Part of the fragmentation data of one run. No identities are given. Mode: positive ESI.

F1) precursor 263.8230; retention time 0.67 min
Mass, Abundance
151.9231, 1.000
133.9110, 0.575
225.0318, 0.552
223.9108, 0.547
180.9605, 0.501
179.8768, 0.466
245.2334, 0.416
163.9005, 0.291
247.2418, 0.270
223.1915, 0.204
224.0302, 0.187
182.9088, 0.182
193.1528, 0.180
220.1702, 0.180
112.1161, 0.171
85.0601, 0.168
136.9315, 0.164
224.0471, 0.162
198.8993, 0.159
133.8992, 0.157
179.9124, 0.152
196.0309, 0.152
181.9552, 0.150
197.9417, 0.148
105.0715, 0.146
152.9217, 0.146
183.9688, 0.146
224.8728, 0.144
219.0872, 0.143
250.9536, 0.141
149.0546, 0.141
223.0400, 0.136
226.8806, 0.136
250.9697, 0.134
95.0809, 0.125
96.9402, 0.122

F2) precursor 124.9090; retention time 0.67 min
Mass, Abundance
85.0551, 1.000
122.0261, 0.846
109.0290, 0.519

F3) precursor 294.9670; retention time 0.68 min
Mass, Abundance
226.8788, 1.000
281.0500, 0.806
249.0430, 0.766
254.0782, 0.740
215.0217, 0.500
253.8426, 0.442
254.9744, 0.437
232.1078, 0.428
180.8730, 0.418
216.8653, 0.408
200.8779, 0.391
256.2584, 0.390
199.0211, 0.372
217.8619, 0.368
279.0972, 0.349
277.2586, 0.335
164.8391, 0.332
264.1418, 0.329
279.1881, 0.322
167.9528, 0.312
205.0595, 0.312
170.9292, 0.301
281.0684, 0.261
131.0871, 0.260
167.8582, 0.260
283.0914, 0.253
133.0547, 0.240
144.8672, 0.240
168.9904, 0.240
201.0463, 0.240
247.0553, 0.240
135.0782, 0.234
207.8364, 0.234
279.1736, 0.233
159.0792, 0.227
244.9043, 0.224

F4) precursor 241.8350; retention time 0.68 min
Mass, Abundance
173.1354, 1.000
203.0508, 0.752
213.0744, 0.622
202.9911, 0.570
209.0260, 0.564
183.9319, 0.539
159.0232, 0.519
203.1805, 0.500
192.9817, 0.474
119.0901, 0.461
141.9432, 0.442
197.9456, 0.436
184.9691, 0.417
159.9659, 0.410
147.1161, 0.404
225.0141, 0.397
225.1257, 0.397
198.9899, 0.385
176.9681, 0.359
202.9463, 0.353
199.0761, 0.346
106.0731, 0.340
117.9313, 0.340
158.0196, 0.340
182.8954, 0.340
225.0381, 0.340
196.9932, 0.333
70.0640, 0.322
223.1122, 0.321
112.9844, 0.314
224.0868, 0.314
70.0578, 0.312
156.9440, 0.301
125.9011, 0.289
155.9783, 0.282
162.9736, 0.282

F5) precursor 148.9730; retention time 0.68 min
Mass, Abundance
121.0294, 1.000
130.0074, 0.642
122.0353, 0.427
78.9981, 0.295
93.0384, 0.250
135.0677, 0.199
137.0638, 0.189
111.9741, 0.147
78.9529, 0.138
67.0316, 0.132
102.0162, 0.126
133.0387, 0.114
134.0522, 0.099
95.0266, 0.096
123.0529, 0.075
65.0427, 0.054
134.0651, 0.051
146.1581, 0.041

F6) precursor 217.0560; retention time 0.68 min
Mass, Abundance
201.0499, 1.000
141.0103, 0.461
156.9467, 0.270
138.0610, 0.255
183.9301, 0.212
177.0959, 0.209
179.0943, 0.196
177.1306, 0.189
130.0302, 0.183
125.9599, 0.170
213.2635, 0.161
92.0520, 0.159
133.9257, 0.144
202.0431, 0.144
175.0856, 0.140
156.0014, 0.135
177.1582, 0.135
129.9635, 0.129
159.0268, 0.128
121.1032, 0.127
110.9133, 0.118
177.0041, 0.114
204.0788, 0.114
137.9286, 0.107
104.9506, 0.101
156.1063, 0.099
159.0167, 0.098
130.9751, 0.094
149.0115, 0.090
77.0384, 0.086
96.9629, 0.086
159.0460, 0.082
173.0808, 0.082
205.0807, 0.081
159.9706, 0.079
174.0598, 0.079

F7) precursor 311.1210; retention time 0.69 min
Mass, Abundance
273.0089, 1.000
207.0536, 0.937
212.8764, 0.844
271.2558, 0.837
311.1254, 0.758
211.8791, 0.745
265.9503, 0.699
223.9422, 0.692
229.0182, 0.689
253.8567, 0.686
269.0209, 0.674
273.0660, 0.620
307.1310, 0.600
73.9372, 0.580
228.0293, 0.580
140.9888, 0.554
181.8738, 0.514
229.9305, 0.488
261.1847, 0.488
308.8489, 0.488
202.0457, 0.448
170.9052, 0.442
248.9849, 0.442
164.0143, 0.435
157.0976, 0.429
212.0144, 0.429
269.0519, 0.409
231.2135, 0.402
254.8898, 0.402
256.8598, 0.402
167.0308, 0.389
113.9635, 0.376
244.0017, 0.376
251.0638, 0.369
202.0131, 0.363
215.0300, 0.363

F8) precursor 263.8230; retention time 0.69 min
Mass, Abundance
151.9243, 1.000
223.9102, 0.419
253.0648, 0.359
137.9635, 0.355
133.9082, 0.309
180.9548, 0.271
225.8850, 0.258
231.0477, 0.253
223.8981, 0.238
134.9037, 0.221
95.0818, 0.208
213.8939, 0.208
181.8882, 0.199
182.9814, 0.182
131.9833, 0.173
125.1016, 0.164
217.0537, 0.162
248.9654, 0.156
224.0370, 0.154
165.9005, 0.147
177.9680, 0.136
245.2235, 0.136
245.0097, 0.134
223.8804, 0.133
203.1718, 0.130
205.1532, 0.130
150.9050, 0.128
205.9483, 0.126
247.2457, 0.126
237.0797, 0.125
222.0273, 0.117
182.9124, 0.113
155.9815, 0.112
224.0858, 0.110
192.9967, 0.108
164.8780, 0.104

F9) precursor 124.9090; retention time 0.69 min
Mass, Abundance
106.0254, 1.000
85.0502, 0.862

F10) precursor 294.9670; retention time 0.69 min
Mass, Abundance
256.2635, 1.000
217.8609, 0.892
281.0534, 0.878
226.8760, 0.834
254.0890, 0.585
180.8661, 0.557
255.0588, 0.533
255.0779, 0.465
214.9150, 0.458
253.0808, 0.456
126.9463, 0.410
184.8785, 0.357
223.1489, 0.321
155.0957, 0.275
186.9250, 0.272
143.0157, 0.253
281.0363, 0.249
206.0517, 0.237
256.0295, 0.232
251.1684, 0.229
137.9625, 0.226
254.8927, 0.226
182.8834, 0.224
214.0260, 0.224
279.0922, 0.224
251.1473, 0.213
136.1244, 0.210
276.0585, 0.208
211.8997, 0.191
234.9422, 0.189
198.8808, 0.186
253.1409, 0.186
196.9639, 0.183
214.8660, 0.181
292.3086, 0.173
184.8624, 0.172

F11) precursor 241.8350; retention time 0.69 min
Mass, Abundance
209.0022, 1.000
183.9302, 0.585
203.0864, 0.552
222.9790, 0.448
201.9186, 0.391
201.9547, 0.364
131.0784, 0.345
143.0699, 0.318
202.0150, 0.311
140.9628, 0.284
202.9555, 0.284
189.1620, 0.276
227.9531, 0.264
186.9140, 0.249
193.9849, 0.245
160.9430, 0.241
147.1137, 0.238
133.9572, 0.230
100.9552, 0.226
191.1703, 0.226
138.9673, 0.222
193.0504, 0.215
208.9787, 0.215
145.0944, 0.211
204.0118, 0.211
161.1383, 0.207
183.1196, 0.203
240.2685, 0.203
157.9933, 0.196
157.1011, 0.196
203.9206, 0.196
214.1544, 0.188
95.0317, 0.184
171.0044, 0.184
184.1361, 0.180
140.9490, 0.176

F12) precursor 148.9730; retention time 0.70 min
Mass, Abundance
121.0284, 1.000
130.0049, 0.663
116.0472, 0.312
88.9846, 0.293
105.0272, 0.290
68.9445, 0.280
114.9655, 0.257
91.0751, 0.196
93.0331, 0.187
96.0456, 0.174
106.9938, 0.155
67.0526, 0.151
133.0158, 0.151
78.9936, 0.139
77.0338, 0.122
79.0040, 0.116
92.9659, 0.106
121.0700, 0.100
86.0229, 0.093
65.0343, 0.090
106.0604, 0.090
107.0536, 0.077
111.9667, 0.077
105.9490, 0.068
135.0682, 0.067
102.0164, 0.064
106.9058, 0.053

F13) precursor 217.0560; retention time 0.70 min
Mass, Abundance
141.0105, 1.000
179.0894, 0.852
201.0359, 0.764
201.0483, 0.703
176.9334, 0.512
138.0891, 0.468
142.0133, 0.468
197.0331, 0.462
158.9061, 0.397
133.9467, 0.384
155.0691, 0.306
150.9128, 0.285
159.0253, 0.285
162.0687, 0.265
149.1165, 0.251
96.9619, 0.244
178.0910, 0.244
199.0954, 0.244
57.0719, 0.234
208.0365, 0.231
156.0917, 0.227
116.0477, 0.214
140.9657, 0.214
142.9105, 0.207
159.9955, 0.207
198.0708, 0.200
180.0184, 0.197
108.0852, 0.194
165.0789, 0.194
158.9182, 0.188
77.0388, 0.183
179.0602, 0.183

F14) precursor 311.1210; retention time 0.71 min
Mass, Abundance
228.0194, 1.000
273.0072, 0.878
229.8501, 0.757
230.8944, 0.638
225.0639, 0.626
253.0405, 0.559
226.9966, 0.506
269.0883, 0.478
156.8934, 0.473
163.1480, 0.464
165.0014, 0.414
155.9857, 0.378
250.9027, 0.369
228.8659, 0.360
221.8887, 0.351
231.2029, 0.351
264.0640, 0.342
180.9884, 0.333
212.8915, 0.333
165.9949, 0.329
249.9252, 0.329
254.8820, 0.320
294.1748, 0.320
187.8718, 0.304
69.0709, 0.297
242.9980, 0.297
265.0894, 0.293
170.8788, 0.288
209.1281, 0.284
171.0827, 0.279
271.8643, 0.279
272.0355, 0.279
297.0443, 0.279
252.9573, 0.275
166.9893, 0.270
81.0661, 0.261

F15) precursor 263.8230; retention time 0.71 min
Mass, Abundance
151.9216, 1.000
135.1202, 0.305
223.9042, 0.291
182.9024, 0.186
132.9182, 0.185
245.0049, 0.184
183.9076, 0.172
181.9536, 0.164
223.1817, 0.162
137.9662, 0.156
178.9833, 0.150
177.9913, 0.148
180.9582, 0.146
164.8709, 0.143
185.1358, 0.143
133.9070, 0.138
207.0108, 0.138
190.8682, 0.130
226.8777, 0.130
221.9874, 0.119
225.0543, 0.117
226.0548, 0.116
217.0535, 0.114
213.8933, 0.112
224.8884, 0.112
152.9182, 0.111
152.8755, 0.109
181.8860, 0.109
121.1023, 0.106
116.9911, 0.104
223.8611, 0.100
224.1525, 0.098
159.0874, 0.096
191.0874, 0.095
205.9054, 0.095
182.9539, 0.094

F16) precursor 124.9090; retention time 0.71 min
Mass, Abundance
80.0493, 1.000
95.0475, 0.516

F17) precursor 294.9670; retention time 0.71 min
Mass, Abundance
281.0486, 1.000
226.8758, 0.709
255.0674, 0.630
236.8788, 0.477
198.8917, 0.427
205.9532, 0.421
237.1084, 0.395
103.0951, 0.390
254.8714, 0.382
281.2755, 0.377
277.1586, 0.376
219.0405, 0.348
265.0183, 0.343
146.0647, 0.325
133.0951, 0.320
163.8467, 0.313
165.0348, 0.312
152.9572, 0.296
213.0298, 0.280
253.0500, 0.278
253.0832, 0.264
178.8669, 0.251
201.0476, 0.223
200.8744, 0.209
282.0507, 0.207
216.8370, 0.196
173.8659, 0.195
117.0702, 0.189
179.8658, 0.189
211.0128, 0.186
279.1856, 0.178
255.0495, 0.174
147.1164, 0.170
251.1515, 0.162
256.2661, 0.160
277.2307, 0.158

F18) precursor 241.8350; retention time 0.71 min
Mass, Abundance
201.9615, 1.000
201.0959, 0.980
201.8634, 0.927
116.9051, 0.882
142.9100, 0.876
199.9268, 0.866
203.9374, 0.858
157.0424, 0.836
81.0744, 0.828
111.8714, 0.828
153.9743, 0.806
157.8702, 0.674
183.9316, 0.623
222.9356, 0.600
200.9801, 0.593
233.9208, 0.593
190.9402, 0.578
195.9649, 0.547
201.9430, 0.539
184.9348, 0.537
194.9970, 0.525
124.8959, 0.494
199.9946, 0.486
174.9370, 0.479
187.1054, 0.479
182.0955, 0.471
149.9211, 0.464
153.0669, 0.448
157.9704, 0.448
183.9996, 0.448
83.0872, 0.410
121.1019, 0.395
178.0372, 0.395
203.0834, 0.388
175.1465, 0.388
135.1090, 0.388

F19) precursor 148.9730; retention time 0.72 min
Mass, Abundance
121.0314, 1.000
130.0089, 0.459
106.9890, 0.209
65.0407, 0.149
88.9840, 0.108
130.0222, 0.104
94.0372, 0.083
95.0379, 0.083
122.0606, 0.083
110.9727, 0.073
78.0426, 0.068
77.0402, 0.066
66.0431, 0.064
111.9728, 0.061
120.0630, 0.057
86.0128, 0.053
78.9955, 0.051
130.0438, 0.040

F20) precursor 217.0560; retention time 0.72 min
Mass, Abundance
201.0433, 1.000
141.0051, 0.476
133.9298, 0.429
93.0724, 0.260
177.1532, 0.254
161.0965, 0.231
141.0160, 0.230
138.0105, 0.164
176.0016, 0.162
183.9411, 0.160
158.9263, 0.156
96.9600, 0.152
137.9406, 0.148
148.9349, 0.137
144.9120, 0.135
202.0317, 0.133
174.9377, 0.131
138.9698, 0.129
116.1070, 0.127
180.0904, 0.123
201.9288, 0.117
109.1000, 0.114
93.9032, 0.104
176.9462, 0.098
204.0675, 0.096
143.0686, 0.094
172.0690, 0.094
122.1135, 0.087
188.9986, 0.087
101.9625, 0.085
202.0477, 0.085
128.9720, 0.081
177.0923, 0.081
176.1242, 0.077

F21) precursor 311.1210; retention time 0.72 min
Mass, Abundance
230.8602, 1.000
227.0031, 0.988
271.2667, 0.849
268.9973, 0.743
206.9192, 0.659
182.0330, 0.585
273.0078, 0.571
283.1635, 0.556
211.1068, 0.488
237.1302, 0.454
230.0049, 0.444
183.8740, 0.419
245.0084, 0.419
240.8685, 0.410
182.0079, 0.395
251.8996, 0.395
271.0651, 0.395
213.8741, 0.385
226.0432, 0.380
274.0567, 0.380
278.9902, 0.375
134.1108, 0.371
193.9634, 0.366
269.0923, 0.366
268.9213, 0.359
229.0477, 0.356
144.0932, 0.346
153.8810, 0.337
232.2095, 0.337
234.9152, 0.334
194.9743, 0.327
137.9730, 0.322
149.0250, 0.317
184.9151, 0.317
257.2601, 0.317
268.9759, 0.316

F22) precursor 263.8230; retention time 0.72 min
Mass, Abundance
151.9221, 1.000
223.9038, 0.586
198.9722, 0.463
121.0925, 0.438
82.9423, 0.425
196.9027, 0.295
113.9731, 0.290
142.0044, 0.275
113.0942, 0.264
165.9012, 0.264
148.0986, 0.259
225.8708, 0.257
85.1059, 0.251
184.9527, 0.244
198.8786, 0.241
138.0634, 0.238
207.0301, 0.236
135.8769, 0.233
222.0281, 0.228
230.8837, 0.227
249.1828, 0.220
247.2979, 0.215
223.1089, 0.212
149.9306, 0.202
161.1348, 0.202
225.1243, 0.200
147.1183, 0.197
125.0955, 0.192
137.9960, 0.192
68.9832, 0.184
183.9772, 0.184
217.0634, 0.181
165.9531, 0.176
219.1686, 0.174
225.0013, 0.171
177.0633, 0.168

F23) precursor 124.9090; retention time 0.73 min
Mass, Abundance
96.0044, 1.000
97.0724, 0.612
109.0611, 0.368

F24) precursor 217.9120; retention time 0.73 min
Mass, Abundance
201.0490, 1.000
141.0079, 0.370
128.0810, 0.353
159.0221, 0.239
202.0506, 0.206
205.1214, 0.197
101.1118, 0.186
110.9874, 0.184
183.9424, 0.184
173.1301, 0.181
119.8810, 0.176
158.9280, 0.169
141.0168, 0.163
65.8834, 0.160
128.9552, 0.147
68.9437, 0.140
183.9289, 0.140
145.1129, 0.139
190.1212, 0.131

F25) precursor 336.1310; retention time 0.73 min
Mass, Abundance
251.0233, 1.000
295.0145, 0.537
252.0287, 0.245
276.9681, 0.193
253.0763, 0.179
255.0628, 0.168
294.9872, 0.153
264.0768, 0.143
221.8869, 0.141
250.9852, 0.122
149.0217, 0.122
297.1176, 0.113
209.9634, 0.112
256.8718, 0.108
218.0531, 0.103
172.8549, 0.099
257.1493, 0.096
333.1332, 0.090
263.2421, 0.088
303.9462, 0.080
256.8479, 0.078
319.2141, 0.077
277.8376, 0.075
294.0796, 0.073
166.8893, 0.072
255.8562, 0.071
249.0045, 0.070
253.9631, 0.070
280.8879, 0.070
255.8255, 0.069
299.1619, 0.069
172.8638, 0.062
162.0636, 0.062
262.8582, 0.061
125.0051, 0.060
253.0001, 0.060

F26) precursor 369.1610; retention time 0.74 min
Mass, Abundance
355.0675, 1.000
266.9998, 0.416
239.9012, 0.303
270.8211, 0.301
356.0759, 0.189
133.0114, 0.166
327.0967, 0.134
331.1232, 0.131
286.9828, 0.130
279.8451, 0.128
276.0032, 0.118
244.9682, 0.117
268.0027, 0.111
331.2641, 0.109
159.9972, 0.105
328.2381, 0.097
73.0511, 0.094
193.0504, 0.090
350.0604, 0.090
331.1687, 0.084
328.0921, 0.083
301.8316, 0.079
347.0819, 0.079
329.1098, 0.077
262.8221, 0.076
329.8573, 0.076
149.1097, 0.075
212.8933, 0.075
255.0508, 0.072
157.0019, 0.069
177.0914, 0.069
287.8519, 0.069
212.0026, 0.067
153.9741, 0.066
240.9582, 0.066
227.0369, 0.064

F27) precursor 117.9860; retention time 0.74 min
Mass, Abundance
102.0152, 1.000
65.0382, 0.593

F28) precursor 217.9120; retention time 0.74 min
Mass, Abundance
130.9983, 1.000
165.1191, 0.993
142.9055, 0.963
169.9949, 0.940
178.0086, 0.940
176.9329, 0.872
144.1025, 0.825
141.0068, 0.777
165.1762, 0.690
183.9092, 0.683
179.1188, 0.682
157.9886, 0.656
177.1558, 0.649
119.0446, 0.615
183.9330, 0.608
138.9888, 0.568
201.0451, 0.552
178.0879, 0.547
175.9532, 0.528
165.0521, 0.526
157.0422, 0.487
201.9582, 0.466
87.9541, 0.459
193.0221, 0.453
172.0729, 0.439
178.1201, 0.439
77.0373, 0.412
160.9730, 0.409
165.0627, 0.408
186.9964, 0.405
200.1037, 0.392
158.9181, 0.385
199.0762, 0.365
150.0588, 0.358
179.0861, 0.331

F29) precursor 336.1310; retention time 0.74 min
Mass, Abundance
251.0290, 1.000
295.0183, 0.824
251.0125, 0.672
294.9778, 0.523
297.1159, 0.384
296.1399, 0.333
249.0080, 0.302
333.1608, 0.279
252.0230, 0.231
172.9939, 0.224
267.0148, 0.221
257.8580, 0.188
253.0786, 0.186
253.0988, 0.184
248.9926, 0.179
205.9877, 0.176
235.9370, 0.174
254.8677, 0.161
149.0196, 0.159
295.1284, 0.156
250.0222, 0.156
226.8725, 0.146
95.0876, 0.139
170.9903, 0.137
276.9753, 0.135
319.1443, 0.124
277.9713, 0.122
250.9956, 0.120
178.0011, 0.118
298.0977, 0.118
155.9917, 0.117
253.9443, 0.116
181.0249, 0.115
212.8296, 0.115
275.9044, 0.115
248.9617, 0.114

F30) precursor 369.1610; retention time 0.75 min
Mass, Abundance
355.0743, 1.000
355.0546, 0.675
267.0078, 0.619
356.0555, 0.475
286.9849, 0.396
266.9896, 0.327
331.1604, 0.269
328.7868, 0.268
270.8315, 0.256
290.8354, 0.254
356.0705, 0.246
209.9008, 0.224
218.8659, 0.217
285.8138, 0.208
163.0733, 0.201
276.8197, 0.199
328.1005, 0.199
282.0858, 0.188
327.9775, 0.188
290.9601, 0.186
239.8923, 0.183
332.0788, 0.179
139.9883, 0.177
269.1136, 0.177
256.8932, 0.176
247.8766, 0.174
351.1672, 0.165
311.8363, 0.163
332.1439, 0.159
267.9946, 0.156
178.8669, 0.148
189.1573, 0.148
276.8577, 0.148
243.9749, 0.145
326.9594, 0.145
207.8458, 0.143

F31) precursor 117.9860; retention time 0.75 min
Mass, Abundance
111.0523, 1.000
115.0602, 0.615
93.0345, 0.530
92.0457, 0.513
90.0365, 0.325
102.0170, 0.205
98.9613, 0.154

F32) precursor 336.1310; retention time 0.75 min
Mass, Abundance
251.0201, 1.000
295.0122, 0.383
249.0094, 0.318
276.9646, 0.249
252.0264, 0.161
209.9626, 0.154
253.0789, 0.151
255.8543, 0.147
297.1140, 0.131
294.9804, 0.130
254.8574, 0.093
207.9125, 0.081
249.0476, 0.079
255.0901, 0.076
291.0521, 0.073
255.8774, 0.070
275.9556, 0.069
252.9640, 0.068
115.9612, 0.061
194.0832, 0.061
236.9454, 0.059
245.2319, 0.059
237.0646, 0.056
196.9483, 0.055
260.8878, 0.053
210.8765, 0.053
293.0192, 0.053
257.8471, 0.052
255.0650, 0.049
248.9471, 0.049
334.1596, 0.048
197.0882, 0.047
189.1680, 0.047
197.1291, 0.047
250.9822, 0.047
265.2615, 0.046

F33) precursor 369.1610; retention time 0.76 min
Mass, Abundance
355.0713, 1.000
356.0627, 0.323
267.0001, 0.273
331.1519, 0.132
329.1181, 0.123
268.9817, 0.119
207.8616, 0.114
286.8553, 0.112
326.9601, 0.108
295.1958, 0.107
327.8458, 0.107
242.8280, 0.106
291.1432, 0.105
127.0117, 0.100
327.9473, 0.100
206.9394, 0.095
267.7918, 0.092
285.9822, 0.088
272.8215, 0.087
283.8832, 0.086
229.8311, 0.081
313.9095, 0.080
288.8799, 0.080
149.0261, 0.079
285.0125, 0.079
267.9957, 0.078
256.8736, 0.075
165.8812, 0.074
330.9045, 0.074
248.8941, 0.073
288.8552, 0.072
246.9042, 0.071
251.9104, 0.071
274.8195, 0.070
330.1419, 0.068
206.0533, 0.067

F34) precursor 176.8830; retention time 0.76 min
Mass, Abundance
137.9651, 1.000
93.9745, 0.967
98.9617, 0.812
96.9566, 0.605
128.9544, 0.553
139.9884, 0.529
96.9645, 0.519
109.9726, 0.440
158.0064, 0.437
106.9921, 0.403
137.9895, 0.357
153.0061, 0.309
95.9784, 0.265
161.1304, 0.221
150.0358, 0.218
134.9843, 0.218
117.9393, 0.202
109.0992, 0.200
137.0506, 0.200
147.0659, 0.200
162.0999, 0.186
124.0540, 0.181
91.0531, 0.168
139.9615, 0.166
95.9702, 0.166
116.9750, 0.162
138.9706, 0.160
96.9352, 0.157
97.9622, 0.150
152.1475, 0.146
78.9998, 0.141
164.0431, 0.138
108.9612, 0.136
72.9844, 0.133
160.1247, 0.125
98.9699, 0.124

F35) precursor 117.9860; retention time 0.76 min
Mass, Abundance
102.0121, 1.000
93.0287, 0.885
116.0674, 0.872
59.0689, 0.821
91.0527, 0.459

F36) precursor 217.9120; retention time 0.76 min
Mass, Abundance
141.0112, 1.000
201.0468, 0.560
135.9275, 0.475
140.9168, 0.319
176.9306, 0.260
159.0173, 0.220
189.1037, 0.186
183.9352, 0.180
148.0752, 0.154
115.9640, 0.136
210.9005, 0.136
132.9375, 0.132
163.1461, 0.132
199.9271, 0.130
148.1196, 0.122
178.0077, 0.122
129.0681, 0.120
155.0668, 0.114
158.9559, 0.114
199.0332, 0.110
144.0440, 0.108
109.9177, 0.106
133.9209, 0.106
121.0639, 0.104
156.9441, 0.104
203.1684, 0.104
136.0160, 0.102
137.9615, 0.100
157.0923, 0.100
187.0757, 0.100
193.9476, 0.100
154.9477, 0.098
129.9462, 0.096
202.0552, 0.096

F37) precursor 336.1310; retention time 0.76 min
Mass, Abundance
251.0204, 1.000
249.0091, 0.536
295.0157, 0.443
275.9624, 0.182
294.9812, 0.133
296.0076, 0.122
240.0696, 0.116
242.8495, 0.104
297.0912, 0.103
295.1242, 0.103
142.9984, 0.100
255.8719, 0.100
252.0215, 0.089
263.2397, 0.088
239.0613, 0.084
300.8765, 0.083
254.8704, 0.082
182.9953, 0.078
276.8554, 0.077
226.8710, 0.075
195.9835, 0.074
249.1171, 0.074
253.9541, 0.073
185.0104, 0.071
294.8563, 0.069
294.1279, 0.069
247.9663, 0.069
333.1505, 0.069
281.0499, 0.068
171.0004, 0.067
151.0016, 0.065
190.9884, 0.064
276.9578, 0.063
204.9950, 0.061
250.0176, 0.061
263.9355, 0.061

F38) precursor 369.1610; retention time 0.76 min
Mass, Abundance
355.0694, 1.000
328.1195, 0.198
331.1740, 0.147
267.0011, 0.144
356.0699, 0.120
327.0838, 0.110
268.0040, 0.105
335.2455, 0.101
331.1325, 0.092
271.9619, 0.087
330.0849, 0.083
291.8696, 0.080
273.8110, 0.075
286.9766, 0.074
283.3413, 0.074
189.1002, 0.072
108.9992, 0.071
295.8178, 0.067
207.0150, 0.061
283.0224, 0.061
239.9093, 0.060
172.9902, 0.059
335.0867, 0.058
281.1479, 0.057
324.9883, 0.056
332.0748, 0.056
332.2280, 0.055
81.0707, 0.052
325.1624, 0.051
236.0654, 0.050
250.8403, 0.050
259.8183, 0.050
285.1499, 0.049
177.0724, 0.048
237.8791, 0.048
282.8755, 0.048

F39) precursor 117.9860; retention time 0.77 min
Mass, Abundance
58.0665, 1.000
102.0132, 0.423
59.0707, 0.262
90.0379, 0.227

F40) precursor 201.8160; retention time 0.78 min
Mass, Abundance
97.9697, 1.000
162.9989, 0.779
115.9825, 0.515
135.0034, 0.325
167.9925, 0.260
164.0692, 0.231
162.0024, 0.226
118.9379, 0.219
136.9896, 0.161
164.9798, 0.152
146.9706, 0.146
114.9477, 0.141
182.9554, 0.141
164.9899, 0.129
137.9595, 0.128
163.9962, 0.123
120.0174, 0.112
141.9587, 0.109
98.9693, 0.109
129.0726, 0.104
160.9285, 0.101
116.9941, 0.100
142.9634, 0.096
159.9643, 0.096
159.0158, 0.094
157.1033, 0.089
102.9739, 0.086
96.9552, 0.086
70.9566, 0.083
175.1114, 0.083
105.0351, 0.080
133.1035, 0.080
109.9702, 0.078
131.9297, 0.078
141.9376, 0.075
173.1333, 0.073

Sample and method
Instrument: Xevo TQ MS
Run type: blank
Dataset: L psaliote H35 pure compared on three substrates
